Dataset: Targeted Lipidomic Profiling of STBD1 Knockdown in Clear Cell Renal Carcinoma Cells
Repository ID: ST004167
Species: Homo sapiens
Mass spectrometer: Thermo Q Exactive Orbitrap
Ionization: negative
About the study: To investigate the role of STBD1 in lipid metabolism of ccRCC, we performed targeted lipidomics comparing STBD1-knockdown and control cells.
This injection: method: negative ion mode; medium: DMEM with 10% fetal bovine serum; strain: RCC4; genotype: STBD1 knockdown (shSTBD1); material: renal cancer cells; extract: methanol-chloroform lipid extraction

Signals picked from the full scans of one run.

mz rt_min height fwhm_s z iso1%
492.8214 20.36 6.2e4 215 - -
366.8750 20.36 5.7e4 218 - -
628.7965 20.36 4.8e4 101 - -
429.8599 20.36 3.5e4 49 - -
554.2135 20.36 3.0e4 24 - -
232.9316 20.36 2.7e4 17 - -
752.7440 20.36 2.2e4 19 - -
386.9322 20.36 2.1e4 60 - -
744.7127 20.36 2.0e4 22 - -
415.8368 20.36 2.0e4 22 - -
224.8800 20.36 1.7e4 14 - -
428.0697 20.36 1.6e4 44 - -
448.8395 20.36 1.5e4 33 - -
350.9555 20.36 1.4e4 6 - -
231.9175 20.39 8.3e4 109 - -
299.8665 20.39 7.6e4 11 - -
490.8244 20.39 7.2e4 202 - -
357.8783 20.39 4.8e4 18 - -
240.9286 20.39 4.4e4 84 - -
618.7676 20.39 4.4e4 155 - -
208.0648 20.39 4.0e4 22 - -
616.7705 20.39 3.9e4 109 - -
587.8273 20.39 3.3e4 6 - -
585.8312 20.39 3.3e4 79 - -
420.8970 20.39 2.9e4 30 - -
254.7800 20.39 2.7e4 117 - -
272.0962 20.39 2.1e4 21 - -
398.9583 20.39 2.0e4 55 - -
620.7644 20.39 2.0e4 43 - -
584.8142 20.39 2.0e4 40 - -
352.9095 20.39 1.9e4 60 - -
331.1768 20.39 1.7e4 37 - -
220.1012 20.39 1.6e4 43 - -
417.8333 20.39 1.6e4 16 - -
359.2078 20.39 1.6e4 14 - -
303.1453 20.39 1.6e4 68 - -
555.8060 20.39 1.4e4 38 - -
297.8696 20.41 8.8e4 13 - -
434.8625 20.41 6.4e4 218 - -
307.8982 20.41 6.2e4 8 - -
263.8897 20.41 6.0e4 13 - -
425.8655 20.41 4.7e4 13 - -
257.8192 20.41 3.9e4 11 - -
222.8780 20.41 3.7e4 68 - -
255.8223 20.41 3.5e4 10 - -
301.8635 20.41 3.4e4 11 - -
309.8953 20.41 3.4e4 8 - -
359.8758 20.41 2.8e4 10 - -
248.9555 20.41 2.8e4 26 - -
830.7605 20.41 2.4e4 25 - -
233.9304 20.41 2.2e4 24 - -
721.8047 20.41 2.2e4 8 - -
629.8275 20.41 2.2e4 18 - -
483.8243 20.41 2.1e4 21 - -
630.7933 20.41 1.8e4 86 - -
258.7740 20.41 1.8e4 124 - -
248.9944 20.41 1.8e4 11 - -
551.8108 20.41 1.5e4 10 - -
488.8843 20.41 1.4e4 30 - -
474.3094 20.41 1.4e4 17 - -
367.9068 20.44 1.2e5 19 1 16
261.8927 20.44 1.0e5 11 - -
570.8377 20.44 6.4e4 101 - -
219.8451 20.44 6.3e4 10 - -
626.7993 20.44 5.6e4 78 - -
299.9194 20.44 5.2e4 22 - -
694.7866 20.44 5.2e4 43 - -
257.9391 20.44 3.7e4 22 - -
595.8598 20.44 3.5e4 43 - -
493.8526 20.44 3.4e4 16 - -
221.8423 20.44 3.2e4 10 - -
271.9214 20.44 3.1e4 10 - -
561.8404 20.44 2.7e4 16 - -
458.8686 20.44 2.4e4 36 - -
497.8475 20.44 2.4e4 70 - -
226.9628 20.44 2.0e4 82 - -
594.1674 20.44 1.5e4 7 - -
238.9316 20.47 1.3e5 268 - -
568.8407 20.47 1.2e5 95 - -
636.8283 20.47 1.1e5 35 - -
512.8785 20.47 1.0e5 19 - -
704.8151 20.47 1.0e5 13 - -
444.8912 20.47 9.5e4 30 - -
308.9166 20.47 9.0e4 35 - -
248.9837 20.47 7.6e4 26 - -
706.8124 20.47 7.5e4 6 - -
376.9038 20.47 7.5e4 49 - -
605.8892 20.47 7.3e4 14 - -
503.8820 20.47 7.3e4 14 - -
772.8026 20.47 6.7e4 16 - -
469.9135 20.47 6.5e4 25 - -
638.8254 20.47 6.5e4 30 - -
401.9258 20.47 5.5e4 44 - -
840.7897 20.47 4.9e4 13 - -
908.7769 20.47 4.7e4 8 - -
774.8001 20.47 3.7e4 21 - -
663.8469 20.47 3.6e4 11 - -
265.9510 20.47 3.3e4 22 - -
431.8572 20.47 1.4e4 25 - -
239.9492 20.50 1.7e5 22 - -
